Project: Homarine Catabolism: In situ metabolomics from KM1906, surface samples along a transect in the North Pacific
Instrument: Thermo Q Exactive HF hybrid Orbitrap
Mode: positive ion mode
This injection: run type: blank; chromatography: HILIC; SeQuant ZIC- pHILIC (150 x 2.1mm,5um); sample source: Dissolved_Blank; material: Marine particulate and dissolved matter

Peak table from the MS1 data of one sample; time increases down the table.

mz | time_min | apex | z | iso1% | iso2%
185.068 | 8.55 | 2.5e4 | - | - | -
129.102 | 8.55 | 2.3e4 | - | - | -
251.223 | 8.55 | 2.2e4 | - | - | -
170.154 | 8.55 | 1.9e4 | - | - | -
366.373 | 8.55 | 1.6e4 | - | - | -
230.175 | 8.55 | 1.5e4 | - | - | -
136.076 | 8.57 | 1.7e4 | - | - | -
479.865 | 8.58 | 1.6e4 | - | - | -
124.100 | 8.60 | 5.4e4 | - | - | -
198.149 | 8.60 | 1.7e4 | - | - | -
199.127 | 8.60 | 1.7e4 | - | - | -
230.048 | 8.62 | 4.3e4 | - | - | -
121.032 | 8.62 | 3.4e4 | - | - | -
236.149 | 8.62 | 3.3e4 | - | - | -
195.138 | 8.62 | 1.5e4 | - | - | -
119.084 | 8.62 | 1.4e4 | - | - | -
98.090 | 8.63 | 2.6e4 | - | - | -
160.097 | 8.63 | 2.4e4 | - | - | -
456.883 | 8.63 | 2.1e4 | - | - | -
115.076 | 8.63 | 1.7e4 | - | - | -
79.125 | 8.65 | 3.4e4 | - | - | -
376.117 | 8.65 | 2.2e4 | - | - | -
140.034 | 8.65 | 1.8e4 | - | - | -
159.065 | 8.65 | 1.5e4 | - | - | -
81.135 | 8.66 | 2.1e4 | - | - | -
430.025 | 8.66 | 2.1e4 | - | - | -
286.117 | 8.66 | 1.8e4 | - | - | -
105.068 | 8.66 | 1.7e4 | - | - | -
252.144 | 8.66 | 1.5e4 | - | - | -
170.100 | 8.68 | 6.8e4 | - | - | -
189.114 | 8.68 | 3.5e4 | - | - | -
204.114 | 8.68 | 2.1e4 | - | - | -
284.295 | 8.68 | 1.6e4 | - | - | -
319.055 | 8.68 | 1.6e4 | - | - | -
340.348 | 8.68 | 1.5e4 | - | - | -
210.093 | 8.69 | 2.1e4 | - | - | -
188.128 | 8.69 | 1.9e4 | - | - | -
186.149 | 8.69 | 1.6e4 | - | - | -
342.107 | 8.69 | 1.6e4 | - | - | -
227.277 | 8.71 | 2.2e4 | - | - | -
120.066 | 8.71 | 1.9e4 | - | - | -
164.971 | 8.71 | 1.6e4 | - | - | -
262.144 | 8.71 | 1.5e4 | - | - | -
473.897 | 8.71 | 1.4e4 | - | - | -
139.112 | 8.72 | 1.6e4 | - | - | -
285.200 | 8.72 | 1.6e4 | - | - | -
115.087 | 8.72 | 1.5e4 | - | - | -
313.176 | 8.72 | 1.4e4 | - | - | -
198.128 | 8.74 | 1.6e4 | - | - | -
185.165 | 8.74 | 1.5e4 | - | - | -
129.066 | 8.76 | 2.3e4 | - | - | -
98.091 | 8.76 | 1.7e4 | - | - | -
261.143 | 8.76 | 1.6e4 | - | - | -
381.298 | 8.76 | 1.6e4 | - | - | -
266.181 | 8.77 | 1.6e4 | - | - | -
430.025 | 8.83 | 1.9e4 | - | - | -
183.102 | 8.83 | 1.5e4 | - | - | -
256.059 | 8.85 | 3.2e4 | - | - | -
116.053 | 8.85 | 1.9e4 | - | - | -
144.928 | 8.86 | 4.5e4 | - | - | -
178.123 | 8.86 | 3.8e4 | - | - | -
537.167 | 8.86 | 1.5e4 | - | - | -
213.060 | 8.88 | 4.4e4 | - | - | -
127.050 | 8.88 | 3.6e4 | - | - | -
118.050 | 8.88 | 1.8e4 | - | - | -
141.983 | 8.88 | 1.8e4 | - | - | -
133.061 | 8.88 | 1.5e4 | - | - | -
114.067 | 8.88 | 1.4e4 | - | - | -
93.070 | 8.90 | 3.0e4 | - | - | -
164.982 | 8.91 | 2.0e4 | - | - | -
395.053 | 8.91 | 1.8e4 | - | - | -
250.051 | 8.93 | 6.6e4 | - | - | -
356.280 | 8.93 | 2.4e4 | - | - | -
211.097 | 8.93 | 2.1e4 | - | - | -
108.045 | 8.93 | 1.8e4 | - | - | -
106.066 | 8.93 | 1.8e4 | - | - | -
140.107 | 8.93 | 1.7e4 | - | - | -
225.125 | 8.93 | 1.6e4 | - | - | -
120.081 | 8.93 | 1.6e4 | - | - | -
165.055 | 8.93 | 1.5e4 | - | - | -
100.040 | 8.94 | 4.7e4 | - | - | -
158.137 | 8.94 | 1.5e4 | - | - | -
324.217 | 8.96 | 1.7e4 | - | - | -
259.169 | 8.96 | 1.5e4 | - | - | -
153.128 | 8.96 | 1.5e4 | - | - | -
226.035 | 8.96 | 1.5e4 | - | - | -
72.045 | 8.96 | 1.4e4 | - | - | -
227.277 | 8.97 | 1.8e4 | - | - | -
84.081 | 8.97 | 1.6e4 | - | - | -
208.133 | 8.99 | 2.1e4 | - | - | -
98.061 | 8.99 | 2.0e4 | - | - | -
89.060 | 8.99 | 1.7e4 | - | - | -
73.040 | 8.99 | 1.5e4 | - | - | -
202.144 | 8.99 | 1.4e4 | - | - | -
148.035 | 9.00 | 3.6e4 | - | - | -
235.042 | 9.00 | 2.7e4 | - | - | -
316.285 | 9.00 | 1.6e4 | - | - | -
319.055 | 9.02 | 1.7e4 | - | - | -
175.054 | 9.02 | 1.4e4 | - | - | -
193.134 | 9.03 | 2.0e4 | - | - | -
68.050 | 9.03 | 1.7e4 | - | - | -
105.070 | 9.03 | 1.6e4 | - | - | -
266.181 | 9.03 | 1.5e4 | - | - | -
110.060 | 9.05 | 2.0e4 | - | - | -
152.128 | 9.05 | 1.9e4 | - | - | -
130.123 | 9.05 | 1.8e4 | - | - | -
289.249 | 9.05 | 1.6e4 | - | - | -
198.128 | 9.05 | 1.5e4 | - | - | -
210.113 | 9.05 | 1.4e4 | - | - | -
366.373 | 9.05 | 1.4e4 | - | - | -
128.107 | 9.07 | 2.5e4 | - | - | -
438.830 | 9.07 | 1.7e4 | - | - | -
136.076 | 9.07 | 1.6e4 | - | - | -
284.295 | 9.07 | 1.5e4 | - | - | -
185.117 | 9.07 | 1.5e4 | - | - | -
222.950 | 9.08 | 2.2e4 | - | - | -
213.094 | 9.08 | 1.9e4 | - | - | -
398.913 | 9.08 | 1.9e4 | - | - | -
243.207 | 9.08 | 1.4e4 | - | - | -
135.044 | 9.10 | 4.5e4 | - | - | -
227.201 | 9.10 | 1.9e4 | - | - | -
113.060 | 9.10 | 1.7e4 | - | - | -
212.165 | 9.10 | 1.7e4 | - | - | -
99.092 | 9.10 | 1.6e4 | - | - | -
143.107 | 9.10 | 1.5e4 | - | - | -
144.081 | 9.10 | 1.4e4 | - | - | -
183.102 | 9.11 | 1.9e4 | - | - | -
60.058 | 9.13 | 5.3e4 | - | - | -
122.060 | 9.13 | 1.8e4 | - | - | -
210.930 | 9.13 | 1.6e4 | - | - | -
170.154 | 9.13 | 1.4e4 | - | - | -
73.077 | 9.14 | 5.6e4 | - | - | -
120.096 | 9.14 | 3.2e4 | - | - | -
164.141 | 9.14 | 1.8e4 | - | - | -
152.071 | 9.16 | 4.7e4 | - | - | -
75.097 | 9.16 | 2.1e4 | - | - | -
282.031 | 9.16 | 1.7e4 | - | - | -
278.203 | 9.16 | 1.6e4 | - | - | -
167.079 | 9.17 | 4.1e4 | - | - | -
82.946 | 9.17 | 3.8e4 | - | - | -
150.076 | 9.17 | 3.1e4 | - | - | -
360.181 | 9.17 | 2.4e4 | - | - | -
151.097 | 9.17 | 1.9e4 | - | - | -
318.028 | 9.17 | 1.5e4 | - | - | -
373.095 | 9.19 | 6.3e4 | - | - | -
130.086 | 9.19 | 6.3e4 | - | - | -
235.081 | 9.19 | 5.8e4 | - | - | -
124.112 | 9.19 | 2.5e4 | - | - | -
418.153 | 9.19 | 2.4e4 | - | - | -
201.092 | 9.19 | 2.2e4 | - | - | -
202.108 | 9.19 | 2.0e4 | - | - | -
105.069 | 9.19 | 1.9e4 | - | - | -
226.035 | 9.19 | 1.6e4 | - | - | -
78.113 | 9.19 | 1.6e4 | - | - | -
185.165 | 9.19 | 1.4e4 | - | - | -
176.071 | 9.20 | 3.1e4 | - | - | -
276.895 | 9.20 | 2.3e4 | - | - | -
475.894 | 9.20 | 2.0e4 | - | - | -
154.086 | 9.20 | 1.7e4 | - | - | -
112.040 | 9.20 | 1.7e4 | - | - | -
392.961 | 9.20 | 1.5e4 | - | - | -
237.936 | 9.20 | 1.4e4 | - | - | -
292.036 | 9.22 | 4.7e4 | - | - | -
71.050 | 9.22 | 2.0e4 | - | - | -
106.075 | 9.22 | 1.8e4 | - | - | -
241.003 | 9.22 | 1.6e4 | - | - | -
336.862 | 9.22 | 1.4e4 | - | - | -
222.113 | 9.22 | 1.4e4 | - | - | -
145.097 | 9.24 | 2.6e4 | - | - | -
294.033 | 9.24 | 2.5e4 | - | - | -
414.839 | 9.24 | 1.9e4 | - | - | -
92.071 | 9.24 | 1.6e4 | - | - | -
136.076 | 9.24 | 1.6e4 | - | - | -
72.045 | 9.25 | 1.4e4 | - | - | -
180.982 | 9.27 | 1.8e4 | - | - | -
343.154 | 9.28 | 1.7e4 | - | - | -
136.062 | 9.28 | 1.6e4 | - | - | -
473.898 | 9.30 | 2.1e4 | - | - | -
275.104 | 9.30 | 1.6e4 | - | - | -
232.155 | 9.30 | 1.4e4 | - | - | -
390.965 | 9.31 | 1.6e4 | - | - | -
66.035 | 9.33 | 2.0e4 | - | - | -
246.099 | 9.33 | 1.6e4 | - | - | -
164.971 | 9.33 | 1.6e4 | - | - | -
416.217 | 9.34 | 1.6e4 | - | - | -
77.039 | 9.38 | 2.3e4 | - | - | -
421.172 | 9.39 | 1.9e4 | - | - | -
574.853 | 9.39 | 1.5e4 | - | - | -
360.852 | 9.39 | 1.5e4 | - | - | -
116.053 | 9.39 | 1.4e4 | - | - | -
227.040 | 9.41 | 2.7e4 | - | - | -
115.051 | 9.41 | 2.5e4 | - | - | -
358.877 | 9.41 | 1.8e4 | - | - | -
294.877 | 9.41 | 1.7e4 | - | - | -
192.138 | 9.41 | 1.7e4 | - | - | -
222.950 | 9.41 | 1.7e4 | - | - | -
188.032 | 9.41 | 1.4e4 | - | - | -
205.059 | 9.42 | 1.8e4 | - | - | -
158.081 | 9.44 | 2.1e4 | - | - | -
254.139 | 9.44 | 1.7e4 | - | - | -
164.981 | 9.44 | 1.7e4 | - | - | -
144.066 | 9.44 | 1.6e4 | - | - | -
340.348 | 9.44 | 1.6e4 | - | - | -
180.102 | 9.44 | 1.5e4 | - | - | -
251.223 | 9.46 | 1.8e4 | - | - | -
202.144 | 9.46 | 1.6e4 | - | - | -
198.113 | 9.46 | 1.5e4 | - | - | -
146.093 | 9.46 | 1.4e4 | - | - | -
680.481 | 9.47 | 1.7e4 | - | - | -
284.295 | 9.47 | 1.5e4 | - | - | -
430.025 | 9.49 | 2.4e4 | - | - | -
318.939 | 9.49 | 1.8e4 | - | - | -
708.512 | 9.49 | 1.6e4 | - | - | -
123.055 | 9.50 | 5.4e4 | - | - | -
111.056 | 9.50 | 5.0e4 | - | - | -
244.118 | 9.50 | 4.2e4 | - | - | -
206.140 | 9.50 | 4.0e4 | - | - | -
200.968 | 9.50 | 2.9e4 | - | - | -
125.082 | 9.50 | 2.0e4 | - | - | -
188.948 | 9.50 | 2.0e4 | - | - | -
154.059 | 9.50 | 1.8e4 | - | - | -
134.097 | 9.50 | 1.7e4 | - | - | -
489.992 | 9.50 | 1.7e4 | - | - | -
133.061 | 9.50 | 1.7e4 | - | - | -
261.143 | 9.50 | 1.6e4 | - | - | -
85.051 | 9.52 | 7.0e4 | - | - | -
120.056 | 9.52 | 6.3e4 | - | - | -
69.045 | 9.52 | 4.6e4 | - | - | -
107.061 | 9.52 | 3.8e4 | - | - | -
159.022 | 9.52 | 3.2e4 | - | - | -
106.066 | 9.52 | 2.4e4 | - | - | -
73.040 | 9.52 | 2.4e4 | - | - | -
369.135 | 9.52 | 2.2e4 | - | - | -
144.081 | 9.52 | 2.0e4 | - | - | -
124.040 | 9.52 | 1.8e4 | - | - | -
135.067 | 9.52 | 1.7e4 | - | - | -
89.060 | 9.52 | 1.6e4 | - | - | -
116.082 | 9.52 | 1.6e4 | - | - | -
396.395 | 9.53 | 2.3e4 | - | - | -
70.041 | 9.53 | 2.3e4 | - | - | -
203.053 | 9.53 | 1.8e4 | - | - | -
179.064 | 9.53 | 1.5e4 | - | - | -
101.116 | 9.53 | 1.4e4 | - | - | -
96.033 | 9.55 | 2.0e4 | - | - | -
122.060 | 9.55 | 1.9e4 | - | - | -
291.069 | 9.55 | 1.7e4 | - | - | -
211.096 | 9.55 | 1.7e4 | - | - | -
121.040 | 9.55 | 1.6e4 | - | - | -
243.207 | 9.55 | 1.4e4 | - | - | -
105.070 | 9.55 | 1.4e4 | - | - | -
143.082 | 9.56 | 4.1e4 | - | - | -
182.048 | 9.56 | 2.7e4 | - | - | -
165.066 | 9.56 | 2.0e4 | - | - | -
319.055 | 9.56 | 1.9e4 | - | - | -
234.134 | 9.56 | 1.9e4 | - | - | -
114.067 | 9.56 | 1.9e4 | - | - | -
171.102 | 9.56 | 1.6e4 | - | - | -
188.128 | 9.56 | 1.5e4 | - | - | -
126.092 | 9.56 | 1.4e4 | - | - | -
158.096 | 9.56 | 1.4e4 | - | - | -
113.035 | 9.58 | 1.6e4 | - | - | -
289.249 | 9.58 | 1.6e4 | - | - | -
425.267 | 9.58 | 1.5e4 | - | - | -
212.033 | 9.59 | 4.3e4 | - | - | -
343.154 | 9.59 | 2.1e4 | - | - | -
268.249 | 9.59 | 1.6e4 | - | - | -
289.176 | 9.59 | 1.6e4 | - | - | -
213.077 | 9.59 | 1.5e4 | - | - | -
117.103 | 9.61 | 2.1e4 | - | - | -
95.019 | 9.63 | 1.9e4 | - | - | -
186.185 | 9.64 | 2.0e4 | - | - | -
209.013 | 9.64 | 1.9e4 | - | - | -
111.017 | 9.64 | 1.8e4 | - | - | -
99.067 | 9.64 | 1.5e4 | - | - | -
155.118 | 9.64 | 1.4e4 | - | - | -
182.027 | 9.64 | 1.4e4 | - | - | -
135.047 | 9.66 | 6.9e4 | - | - | -
155.107 | 9.66 | 2.3e4 | - | - | -
178.107 | 9.66 | 2.1e4 | - | - | -
130.123 | 9.66 | 1.9e4 | - | - | -
473.897 | 9.66 | 1.7e4 | - | - | -
101.079 | 9.66 | 1.5e4 | - | - | -
128.144 | 9.66 | 1.5e4 | - | - | -
172.153 | 9.67 | 3.6e4 | - | - | -
381.298 | 9.67 | 2.1e4 | - | - | -
153.077 | 9.67 | 2.0e4 | - | - | -
216.159 | 9.67 | 1.4e4 | - | - | -
360.324 | 9.67 | 1.4e4 | - | - | -
188.027 | 9.69 | 2.1e4 | - | - | -
170.154 | 9.72 | 2.0e4 | - | - | -
115.076 | 9.72 | 1.8e4 | - | - | -
84.081 | 9.72 | 1.6e4 | - | - | -
422.869 | 9.72 | 1.6e4 | - | - | -
113.060 | 9.72 | 1.6e4 | - | - | -
106.053 | 9.74 | 1.7e4 | - | - | -
384.358 | 9.74 | 1.7e4 | - | - | -
166.975 | 9.75 | 2.2e4 | - | - | -
147.080 | 9.75 | 1.9e4 | - | - | -
151.097 | 9.75 | 1.7e4 | - | - | -
194.997 | 9.75 | 1.6e4 | - | - | -
186.953 | 9.77 | 4.4e4 | - | - | -
184.035 | 9.77 | 2.2e4 | - | - | -
141.955 | 9.77 | 1.9e4 | - | - | -
142.080 | 9.77 | 1.8e4 | - | - | -
157.097 | 9.77 | 1.7e4 | - | - | -
180.982 | 9.77 | 1.7e4 | - | - | -
248.164 | 9.77 | 1.5e4 | - | - | -
225.134 | 9.77 | 1.5e4 | - | - | -
207.028 | 9.78 | 2.0e4 | - | - | -
74.024 | 9.78 | 1.8e4 | - | - | -
227.274 | 9.78 | 1.7e4 | - | - | -
136.051 | 9.78 | 1.6e4 | - | - | -
319.055 | 9.78 | 1.5e4 | - | - | -
253.028 | 9.80 | 3.1e4 | - | - | -
162.112 | 9.80 | 2.2e4 | - | - | -
116.053 | 9.80 | 1.4e4 | - | - | -
140.037 | 9.80 | 1.4e4 | - | - | -
187.144 | 9.81 | 4.6e4 | - | - | -
247.049 | 9.81 | 3.0e4 | - | - | -
102.055 | 9.81 | 2.6e4 | - | - | -
360.181 | 9.81 | 2.4e4 | - | - | -
92.071 | 9.81 | 1.7e4 | - | - | -
417.847 | 9.81 | 1.4e4 | - | - | -
291.069 | 9.83 | 2.2e4 | - | - | -
198.149 | 9.83 | 2.0e4 | - | - | -
473.897 | 9.83 | 1.7e4 | - | - | -
680.481 | 9.83 | 1.6e4 | - | - | -
178.986 | 9.85 | 3.4e4 | - | - | -
316.954 | 9.85 | 1.6e4 | - | - | -
186.197 | 9.85 | 1.5e4 | - | - | -
171.102 | 9.85 | 1.5e4 | - | - | -
360.852 | 9.85 | 1.5e4 | - | - | -
304.248 | 9.86 | 1.8e4 | - | - | -
304.900 | 9.86 | 1.7e4 | - | - | -
447.347 | 9.86 | 1.4e4 | - | - | -
324.217 | 9.88 | 1.5e4 | - | - | -
102.067 | 9.89 | 1.7e4 | - | - | -
97.017 | 9.91 | 6.4e4 | - | - | -
284.295 | 9.91 | 1.6e4 | - | - | -
274.894 | 9.91 | 1.6e4 | - | - | -
106.053 | 9.91 | 1.5e4 | - | - | -
226.107 | 9.92 | 3.0e4 | - | - | -
77.039 | 9.92 | 2.9e4 | - | - | -
340.348 | 9.92 | 2.0e4 | - | - | -
124.051 | 9.92 | 1.6e4 | - | - | -
148.039 | 9.92 | 1.6e4 | - | - | -
208.169 | 9.92 | 1.5e4 | - | - | -
185.117 | 9.94 | 1.5e4 | - | - | -
249.185 | 9.94 | 1.4e4 | - | - | -
154.086 | 9.99 | 1.6e4 | - | - | -
143.107 | 9.99 | 1.6e4 | - | - | -
89.060 | 9.99 | 1.6e4 | - | - | -
129.066 | 10.00 | 2.3e4 | - | - | -
390.964 | 10.00 | 1.9e4 | - | - | -
179.064 | 10.00 | 1.8e4 | - | - | -
131.082 | 10.00 | 1.6e4 | - | - | -
139.112 | 10.00 | 1.5e4 | - | - | -
146.081 | 10.03 | 7.0e4 | - | - | -
185.154 | 10.03 | 1.5e4 | - | - | -
180.102 | 10.03 | 1.4e4 | - | - | -
236.149 | 10.05 | 6.4e4 | - | - | -
291.965 | 10.05 | 1.9e4 | - | - | -
141.983 | 10.05 | 1.5e4 | - | - | -
211.097 | 10.06 | 1.8e4 | - | - | -
299.067 | 10.08 | 1.5e4 | - | - | -
126.053 | 10.09 | 3.3e4 | - | - | -
122.060 | 10.09 | 1.6e4 | - | - | -
183.102 | 10.09 | 1.6e4 | - | - | -
218.139 | 10.09 | 1.6e4 | - | - | -
294.877 | 10.09 | 1.6e4 | - | - | -
126.091 | 10.09 | 1.4e4 | - | - | -
105.034 | 10.11 | 2.4e4 | - | - | -
105.068 | 10.11 | 1.9e4 | - | - | -
154.059 | 10.11 | 1.5e4 | - | - | -
174.994 | 10.13 | 2.2e4 | - | - | -
226.035 | 10.16 | 2.0e4 | - | - | -
96.056 | 10.17 | 4.0e4 | - | - | -
107.061 | 10.17 | 2.5e4 | - | - | -
97.051 | 10.17 | 2.1e4 | - | - | -
115.087 | 10.17 | 2.0e4 | - | - | -
113.046 | 10.17 | 1.9e4 | - | - | -
130.134 | 10.17 | 1.9e4 | - | - | -
106.066 | 10.17 | 1.7e4 | - | - | -
84.045 | 10.17 | 1.7e4 | - | - | -
120.081 | 10.17 | 1.5e4 | - | - | -
159.022 | 10.19 | 1.8e4 | - | - | -
297.973 | 10.19 | 1.5e4 | - | - | -
77.039 | 10.20 | 2.8e4 | - | - | -
84.081 | 10.20 | 1.9e4 | - | - | -
227.272 | 10.20 | 1.8e4 | - | - | -
136.076 | 10.20 | 1.4e4 | - | - | -
252.046 | 10.20 | 1.4e4 | - | - | -
282.031 | 10.20 | 1.4e4 | - | - | -
316.188 | 10.22 | 4.0e4 | - | - | -
205.068 | 10.22 | 3.8e4 | - | - | -
430.024 | 10.22 | 1.6e4 | - | - | -
392.960 | 10.22 | 1.5e4 | - | - | -
186.197 | 10.22 | 1.4e4 | - | - | -
177.064 | 10.22 | 1.4e4 | - | - | -
199.045 | 10.23 | 2.5e4 | - | - | -
